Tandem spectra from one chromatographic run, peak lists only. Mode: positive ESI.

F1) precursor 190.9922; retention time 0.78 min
167.9779 100
150.9651 30
149.9663 28
144.0003 27
139.9816 25
87.0460 23
97.9905 19
126.9601 19
116.9640 17
98.9534 17
151.9676 16
166.9859 16
149.9589 15
121.9645 15
169.9608 14
119.9741 14
126.9925 14
162.0054 13

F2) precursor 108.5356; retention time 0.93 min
97.0284 100
90.9478 93
88.0196 91
84.9540 77
86.0054 66
100.1117 62

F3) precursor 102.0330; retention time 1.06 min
88.0223 100
79.0162 87
81.0793 26
97.0284 26
91.0266 21
95.9620 21
84.9585 21
100.0420 19
89.0240 13
84.0419 12
76.9354 2

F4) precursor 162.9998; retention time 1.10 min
139.9835 100
125.9820 41
143.9946 39
103.0313 32
107.0742 30
148.0329 28
102.9647 27
149.0142 26
78.9524 20
111.8773 20
121.9686 19
147.0379 16
127.8568 10
89.9101 2
159.9422 2

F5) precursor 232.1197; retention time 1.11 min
172.0968 100
84.9623 37
144.0016 34
157.0686 32
169.1325 31
161.1160 29
86.0582 28
130.0830 26
216.0643 23
172.9757 23
87.0395 21
190.9994 20
193.1210 19
227.9843 19
112.9820 17
144.9000 14
162.0031 13
85.0367 9

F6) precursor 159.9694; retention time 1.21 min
113.9659 100
141.9586 85
159.9728 76
137.9887 65
138.9885 52
140.9542 47
119.9566 45
142.9820 43
97.9669 42
133.9870 42
131.9786 39
117.1081 5

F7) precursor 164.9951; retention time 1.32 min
141.9879 100
161.9980 86
124.9553 83
124.0812 82
87.0432 73
162.9991 66
106.0243 64
151.9948 56
125.9552 55
119.0353 48
142.9632 48
155.1138 16
109.0023 6
133.8492 6

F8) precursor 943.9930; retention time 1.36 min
943.9852 100
143.0511 23
693.8652 21
826.6130 20
763.1890 18
114.9814 17
791.4912 15
719.8282 13
683.8569 13
606.8284 12
673.4465 11
742.6390 10
834.5086 10
829.3762 9
324.0029 9
599.4507 9
941.2682 8
239.2236 7

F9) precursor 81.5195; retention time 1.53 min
79.0157 100
79.6819 20
79.9093 11

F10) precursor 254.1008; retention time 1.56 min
254.1030 100
172.0989 83
210.1467 34
212.9981 33
239.1471 33
177.1161 27
170.0492 27
194.0700 27
128.9879 26
195.9769 26
195.0017 24
109.1000 23
169.0835 23
81.0688 23
184.8996 23
237.2232 22
209.0385 20
211.9346 20

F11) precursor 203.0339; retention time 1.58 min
143.9981 100
145.9549 71
163.0029 66
158.9830 57
162.0038 54
184.9426 52
153.0234 44
134.0102 43
181.9509 41
139.8259 40
116.0006 34
184.9616 28

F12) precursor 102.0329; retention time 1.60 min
88.0220 100
97.0274 30
79.0169 28
100.0329 18
84.9632 14
89.0241 9
88.0587 5

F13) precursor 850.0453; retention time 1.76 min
807.9982 100
808.9930 30
675.9885 26
611.5382 24
299.9350 24
810.0131 24
731.7606 22
304.9169 20
677.9622 20
586.9133 20
337.9452 18
720.7448 18
227.9207 18
319.9640 17
248.9293 16
733.9673 16
678.1279 16
808.1951 16

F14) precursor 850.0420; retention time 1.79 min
808.0026 100
808.9958 54
625.8799 52
319.9403 42
850.0423 41
216.9504 40
635.9775 40
350.8885 39
429.9440 39
233.9605 38
379.0199 38
413.1716 37
495.8888 37
430.8638 36
723.7857 36
808.0678 36
569.7211 35
213.9737 34

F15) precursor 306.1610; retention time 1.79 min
187.0057 100
288.1363 94
200.0672 89
286.0981 81
254.9474 77
129.0666 76
220.0642 76
221.1523 74
226.0159 74
242.8627 73
170.0618 71
209.8725 63
176.8882 56
238.0839 55
247.1197 53
167.1035 52
175.1342 35
230.9112 26

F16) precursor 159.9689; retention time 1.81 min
97.9695 100
141.9584 96
84.9632 61
136.0524 60
159.9680 54
114.0918 52
139.0440 45
100.9290 38
123.9680 38
113.9602 33
141.9780 26
134.0584 24

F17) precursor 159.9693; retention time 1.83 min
159.9665 100
141.9566 49
148.0542 45
139.9832 44
114.9714 39
131.9723 39
153.8407 39
137.9849 38
143.9701 38
116.0753 36
141.0933 33
117.8967 32
115.9768 29
95.0837 26
101.9441 21
144.9810 21
113.9558 21
126.0262 20

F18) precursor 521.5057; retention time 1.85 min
480.3363 100
447.3578 60
511.0164 54
341.2434 53
507.9962 50
303.7766 46
362.9684 44
460.5185 44
515.1686 42
337.1278 40
387.7912 39
417.1301 39
421.7720 38
436.8402 38
364.8116 37
498.9984 37
115.0177 34
498.5008 34

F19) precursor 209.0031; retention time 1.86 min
175.0972 100
182.0529 63
127.0778 60
143.9992 57
85.1045 56
114.0644 48
185.9903 48
87.0432 47
200.9995 42
139.9718 40
193.1403 40
126.9479 38
158.9856 38
184.9779 38
157.9919 35
125.9909 33
167.1037 33
169.9946 27

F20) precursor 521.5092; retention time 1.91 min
245.0766 100
339.8521 97
498.9819 97
324.8045 96
341.9922 92
507.4887 92
419.9641 87
422.9191 80
385.9289 76
375.8870 70
410.7703 68
242.8904 61
270.9360 59
416.9139 58
430.9130 58
435.0003 58
441.2341 58
442.4795 58

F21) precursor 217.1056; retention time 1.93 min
217.1053 100
194.9445 35
166.1106 26
128.9698 25
200.0170 25
192.9443 25
205.0278 25
167.9788 24
199.9496 23
147.0018 22
183.1384 22
190.0335 22
154.9925 21
153.9941 20
201.0052 20
195.9857 18
153.9472 17
157.0637 2

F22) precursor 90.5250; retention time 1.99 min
88.0215 100
79.0164 59
79.0972 8

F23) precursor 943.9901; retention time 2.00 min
943.9969 100
488.1141 21
270.8707 18
745.7028 17
536.2499 16
694.4252 16
734.5767 15
834.8112 12
890.5136 12
173.0199 11
667.0582 11
638.6478 11
669.7156 11
819.2606 11
742.7576 10
803.3310 10
920.7513 10
682.6766 10

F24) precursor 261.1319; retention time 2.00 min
261.1339 100
143.9940 30
175.0421 25
241.9711 25
193.9809 24
157.1107 22
196.0076 22
203.0356 20
244.0508 20
185.0046 17
220.0450 17
141.0463 16
232.0425 15
233.0703 13
173.9076 2

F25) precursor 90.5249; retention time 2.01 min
88.0226 100
79.0180 86
88.5256 51
90.5255 51
88.1968 23
88.1315 20

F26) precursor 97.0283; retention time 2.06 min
97.0265 100
90.0759 12

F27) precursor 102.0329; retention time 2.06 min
88.0217 100
97.0273 29
79.0171 20
100.0299 10
91.0266 10
98.9217 8
84.9577 4
88.0831 1
97.1088 1

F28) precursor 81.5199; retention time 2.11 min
79.0160 100

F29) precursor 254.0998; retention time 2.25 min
254.1000 100
172.0959 87
172.1275 48
176.0355 46
186.1119 46
133.0861 45
231.0224 40
169.1293 40
168.9948 38
131.0685 36
161.0624 36
219.9236 32
158.0213 32
221.0129 31
139.1140 29
144.9569 29
101.0766 28
219.2120 28

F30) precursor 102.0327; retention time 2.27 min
88.0223 100
97.0268 65
79.0169 45
91.0254 12
98.0237 12
102.0330 11
84.9558 10
90.0190 10
100.0299 8
92.0144 7
97.0713 5
90.9912 3
100.0040 3

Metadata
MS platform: maXis
Run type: blank
Method: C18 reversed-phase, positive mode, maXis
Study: Skin of the Hadza - C18-LC-MS/MS Positive Polarity
Tags: food, honey, plants, environment
